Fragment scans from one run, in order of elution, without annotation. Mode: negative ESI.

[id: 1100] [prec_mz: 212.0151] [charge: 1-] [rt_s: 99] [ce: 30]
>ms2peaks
92.049,33;
134.027,5;
136.043,20;
141.001,31;
146.097,49;
148.112,100;
156.011,19;
212.013,8

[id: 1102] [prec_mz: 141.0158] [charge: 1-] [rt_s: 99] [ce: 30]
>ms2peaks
114.008,27;
141.020,100

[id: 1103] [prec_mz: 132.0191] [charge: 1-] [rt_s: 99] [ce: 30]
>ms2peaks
77.013,100;
91.029,55;
126.041,23;
132.019,33

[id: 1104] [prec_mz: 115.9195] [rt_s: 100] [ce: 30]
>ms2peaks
89.013,90;
99.925,14;
112.929,11;
115.920,100

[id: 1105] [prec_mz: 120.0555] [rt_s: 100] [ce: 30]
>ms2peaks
70.865,5;
77.866,6;
79.293,5;
120.055,100

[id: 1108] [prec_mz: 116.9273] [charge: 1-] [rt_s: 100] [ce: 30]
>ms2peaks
90.008,4;
99.925,25;
116.927,100

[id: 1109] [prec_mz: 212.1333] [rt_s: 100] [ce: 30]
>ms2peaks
92.049,31;
134.027,6;
136.043,20;
141.000,33;
146.096,50;
148.112,100;
156.012,22;
212.134,6

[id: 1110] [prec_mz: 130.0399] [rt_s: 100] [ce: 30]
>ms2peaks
89.013,21;
130.040,100

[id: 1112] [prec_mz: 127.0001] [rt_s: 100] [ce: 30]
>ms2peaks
74.311,100

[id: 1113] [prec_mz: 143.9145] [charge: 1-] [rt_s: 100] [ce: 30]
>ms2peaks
99.925,100;
108.131,3;
126.969,3;
143.915,13

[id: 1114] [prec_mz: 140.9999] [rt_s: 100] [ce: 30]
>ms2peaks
78.062,100;
84.469,78;
87.331,86;
113.655,86

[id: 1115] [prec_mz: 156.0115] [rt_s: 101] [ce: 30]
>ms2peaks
78.972,1;
79.980,1;
92.049,37;
129.045,2;
156.011,100

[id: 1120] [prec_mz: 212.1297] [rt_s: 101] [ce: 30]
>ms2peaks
92.049,28;
134.027,6;
136.043,22;
141.000,29;
146.097,51;
148.112,100;
156.011,21

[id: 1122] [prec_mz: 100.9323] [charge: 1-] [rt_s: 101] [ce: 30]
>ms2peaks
90.111,1;
100.932,100

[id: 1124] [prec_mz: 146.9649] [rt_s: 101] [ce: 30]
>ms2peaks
70.060,83;
70.065,83;
71.016,80;
72.892,70;
76.070,80;
77.046,88;
83.993,100;
93.061,93;
93.901,77;
117.967,82;
133.995,86

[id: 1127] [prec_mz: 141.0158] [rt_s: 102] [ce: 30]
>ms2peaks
114.009,24;
133.935,21;
141.019,100

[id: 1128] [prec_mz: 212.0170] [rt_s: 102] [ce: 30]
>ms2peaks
92.049,28;
134.027,5;
136.043,22;
141.000,30;
146.096,46;
148.112,100;
156.011,20;
212.014,6

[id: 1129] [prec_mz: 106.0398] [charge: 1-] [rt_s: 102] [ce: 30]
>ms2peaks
86.528,2;
106.040,100

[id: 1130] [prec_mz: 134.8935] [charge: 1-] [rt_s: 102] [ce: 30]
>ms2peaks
82.016,1;
99.924,2;
134.894,100

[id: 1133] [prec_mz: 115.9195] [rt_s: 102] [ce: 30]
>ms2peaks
89.013,65;
97.053,9;
99.924,13;
115.920,100

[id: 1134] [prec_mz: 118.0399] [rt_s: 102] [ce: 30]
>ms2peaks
91.029,59;
100.925,48;
118.040,100

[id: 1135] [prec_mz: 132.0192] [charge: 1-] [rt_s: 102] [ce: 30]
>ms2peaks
77.013,100;
84.019,22;
91.029,45;
121.997,23

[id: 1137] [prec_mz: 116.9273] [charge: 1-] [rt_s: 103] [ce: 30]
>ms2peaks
90.008,2;
99.925,23;
116.927,100

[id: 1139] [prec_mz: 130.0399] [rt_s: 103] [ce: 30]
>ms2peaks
77.607,11;
89.013,25;
119.718,11;
130.040,100

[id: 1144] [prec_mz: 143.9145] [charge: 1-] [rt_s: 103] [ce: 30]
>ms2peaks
99.925,100;
135.858,4;
143.915,8

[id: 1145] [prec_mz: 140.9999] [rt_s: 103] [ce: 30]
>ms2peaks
74.161,91;
128.141,97;
134.456,100

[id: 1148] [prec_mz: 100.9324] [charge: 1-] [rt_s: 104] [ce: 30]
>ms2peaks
71.600,1;
71.731,1;
100.932,100

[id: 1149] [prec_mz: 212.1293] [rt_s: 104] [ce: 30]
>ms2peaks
92.049,30;
136.043,24;
141.000,31;
146.097,44;
148.112,100;
156.012,19

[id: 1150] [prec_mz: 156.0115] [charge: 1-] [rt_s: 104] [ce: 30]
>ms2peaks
78.064,1;
78.972,1;
79.980,1;
92.049,34;
119.159,1;
120.132,1;
129.045,2;
156.012,100

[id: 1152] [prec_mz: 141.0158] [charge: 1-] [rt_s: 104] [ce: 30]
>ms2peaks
81.856,22;
141.019,100

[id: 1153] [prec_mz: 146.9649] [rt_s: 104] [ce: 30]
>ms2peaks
71.892,70;
72.951,84;
73.009,73;
75.096,85;
83.103,69;
86.035,75;
86.042,77;
92.130,84;
109.890,67;
119.889,100;
120.053,80;
145.153,81;
146.964,73

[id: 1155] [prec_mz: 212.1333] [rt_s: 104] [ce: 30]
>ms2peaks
92.049,29;
136.043,23;
141.000,29;
146.096,43;
148.112,100;
156.011,20;
212.134,6

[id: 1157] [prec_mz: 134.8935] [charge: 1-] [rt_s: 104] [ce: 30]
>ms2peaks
82.012,1;
99.925,1;
134.894,100

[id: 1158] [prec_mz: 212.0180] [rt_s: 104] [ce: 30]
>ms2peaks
92.049,30;
134.027,6;
136.043,21;
141.000,29;
146.097,44;
148.112,100;
156.011,19

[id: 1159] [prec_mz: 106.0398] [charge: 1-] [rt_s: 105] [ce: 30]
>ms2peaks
74.842,2;
106.040,100

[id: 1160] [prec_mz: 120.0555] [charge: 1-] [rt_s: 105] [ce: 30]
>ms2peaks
92.503,5;
99.490,6;
120.056,100

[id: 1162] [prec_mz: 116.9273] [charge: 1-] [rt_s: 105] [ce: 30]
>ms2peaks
90.008,1;
99.925,23;
116.927,100

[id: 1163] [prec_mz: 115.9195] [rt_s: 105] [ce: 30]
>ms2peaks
89.013,58;
99.925,19;
115.920,100

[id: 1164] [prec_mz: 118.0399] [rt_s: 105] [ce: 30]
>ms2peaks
91.029,62;
100.925,60;
118.040,100

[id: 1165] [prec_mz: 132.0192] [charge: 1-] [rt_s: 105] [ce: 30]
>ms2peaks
77.013,52;
91.029,100;
132.019,29

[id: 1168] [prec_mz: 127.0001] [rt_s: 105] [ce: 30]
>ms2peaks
70.653,89;
111.479,90;
117.944,100

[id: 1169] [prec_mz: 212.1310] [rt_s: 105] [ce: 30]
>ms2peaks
92.049,30;
134.027,5;
136.043,21;
141.000,30;
146.097,42;
148.112,100;
156.012,20

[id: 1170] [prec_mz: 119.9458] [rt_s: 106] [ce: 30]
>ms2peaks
70.882,99;
86.922,100

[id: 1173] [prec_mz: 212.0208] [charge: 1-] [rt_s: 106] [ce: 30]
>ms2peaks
92.049,29;
136.042,19;
141.001,29;
146.097,44;
148.112,100;
156.012,21

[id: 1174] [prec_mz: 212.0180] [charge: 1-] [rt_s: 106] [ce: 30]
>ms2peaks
92.049,32;
134.027,6;
136.043,22;
141.000,31;
146.096,43;
148.112,100;
156.012,22

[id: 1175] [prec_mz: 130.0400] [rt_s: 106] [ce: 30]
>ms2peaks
89.014,48;
130.040,100

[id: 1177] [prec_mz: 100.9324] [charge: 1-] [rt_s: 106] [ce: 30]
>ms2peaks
74.357,1;
93.158,1;
100.932,100

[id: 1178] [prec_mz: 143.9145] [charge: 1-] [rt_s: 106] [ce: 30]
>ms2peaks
99.925,100;
143.915,16

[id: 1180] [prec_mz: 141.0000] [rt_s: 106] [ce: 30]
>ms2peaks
74.717,97;
76.164,80;
92.320,100;
95.735,89

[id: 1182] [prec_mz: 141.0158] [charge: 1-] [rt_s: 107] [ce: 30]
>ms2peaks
85.851,22;
89.535,19;
114.008,28;
141.020,100

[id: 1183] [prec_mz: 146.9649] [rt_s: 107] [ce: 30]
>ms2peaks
74.719,91;
80.036,84;
85.485,95;
95.058,100

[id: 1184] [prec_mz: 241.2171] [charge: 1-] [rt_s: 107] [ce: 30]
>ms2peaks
78.892,1;
115.919,1;
118.968,1;
132.980,1;
241.217,100

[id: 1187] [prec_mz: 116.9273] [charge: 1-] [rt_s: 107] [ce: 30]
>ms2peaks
90.008,2;
99.925,22;
116.927,100

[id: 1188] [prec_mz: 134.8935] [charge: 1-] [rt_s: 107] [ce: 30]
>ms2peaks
70.028,1;
99.925,2;
134.894,100

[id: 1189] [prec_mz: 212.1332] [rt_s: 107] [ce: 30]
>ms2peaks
92.049,27;
134.027,6;
136.043,25;
141.000,30;
146.097,46;
148.112,100;
156.012,20

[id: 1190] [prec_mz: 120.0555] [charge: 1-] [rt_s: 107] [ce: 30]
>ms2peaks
119.923,10;
120.019,8;
120.055,100

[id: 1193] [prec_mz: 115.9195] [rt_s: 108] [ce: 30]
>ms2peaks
89.013,66;
99.925,31;
115.920,100

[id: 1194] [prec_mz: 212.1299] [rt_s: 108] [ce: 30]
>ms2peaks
92.049,32;
134.027,6;
136.043,24;
141.000,34;
146.096,49;
148.112,100;
156.011,21

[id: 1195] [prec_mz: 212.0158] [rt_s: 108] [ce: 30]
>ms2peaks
92.049,30;
134.027,7;
136.043,20;
141.001,31;
146.097,45;
148.112,100;
156.011,18;
212.013,7

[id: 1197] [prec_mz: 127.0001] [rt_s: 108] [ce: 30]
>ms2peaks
115.262,100

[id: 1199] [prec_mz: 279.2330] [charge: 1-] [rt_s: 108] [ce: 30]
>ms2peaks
279.160,1;
279.233,100

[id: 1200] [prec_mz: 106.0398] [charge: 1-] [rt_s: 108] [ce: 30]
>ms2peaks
78.891,3;
106.040,100

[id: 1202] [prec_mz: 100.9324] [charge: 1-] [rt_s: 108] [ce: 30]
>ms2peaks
99.925,79;
100.932,100;
100.966,1

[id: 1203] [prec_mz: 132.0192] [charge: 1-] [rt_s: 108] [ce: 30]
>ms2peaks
77.013,53;
79.293,43;
82.302,38;
91.029,100

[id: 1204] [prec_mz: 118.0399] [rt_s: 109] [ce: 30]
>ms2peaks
91.029,65;
100.925,53;
118.040,100

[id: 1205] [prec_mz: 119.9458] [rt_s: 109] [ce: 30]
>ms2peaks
104.104,100

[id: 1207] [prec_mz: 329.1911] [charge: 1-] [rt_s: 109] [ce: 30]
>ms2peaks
313.160,3;
314.168,10;
329.191,100

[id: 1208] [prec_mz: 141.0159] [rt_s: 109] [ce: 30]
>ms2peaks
79.056,19;
112.748,21;
141.020,100

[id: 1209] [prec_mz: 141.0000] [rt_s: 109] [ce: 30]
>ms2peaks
83.762,100;
115.692,92;
128.776,98

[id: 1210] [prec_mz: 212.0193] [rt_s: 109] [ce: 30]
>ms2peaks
92.049,28;
136.042,21;
141.001,29;
146.097,48;
148.112,100;
156.011,20

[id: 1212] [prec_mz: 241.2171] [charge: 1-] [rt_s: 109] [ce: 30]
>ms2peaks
240.871,3;
241.144,1;
241.217,100;
241.275,1

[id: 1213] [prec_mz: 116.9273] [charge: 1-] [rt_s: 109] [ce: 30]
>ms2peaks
90.009,2;
99.925,23;
116.927,100

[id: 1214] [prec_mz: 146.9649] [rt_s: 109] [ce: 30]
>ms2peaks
70.979,100;
98.085,89

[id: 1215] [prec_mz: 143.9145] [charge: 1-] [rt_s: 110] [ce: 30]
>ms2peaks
99.925,100;
143.914,4

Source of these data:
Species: Homo sapiens
Instrument: Thermo Q Exactive HF hybrid Orbitrap
Genotype: wild type
Mass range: lowmz
Time: 12 days
Material: iPSC-derived cardiomyocytes
Treatment: fatty acid supplementation
Method: reversed phase C18, negative mode
Study: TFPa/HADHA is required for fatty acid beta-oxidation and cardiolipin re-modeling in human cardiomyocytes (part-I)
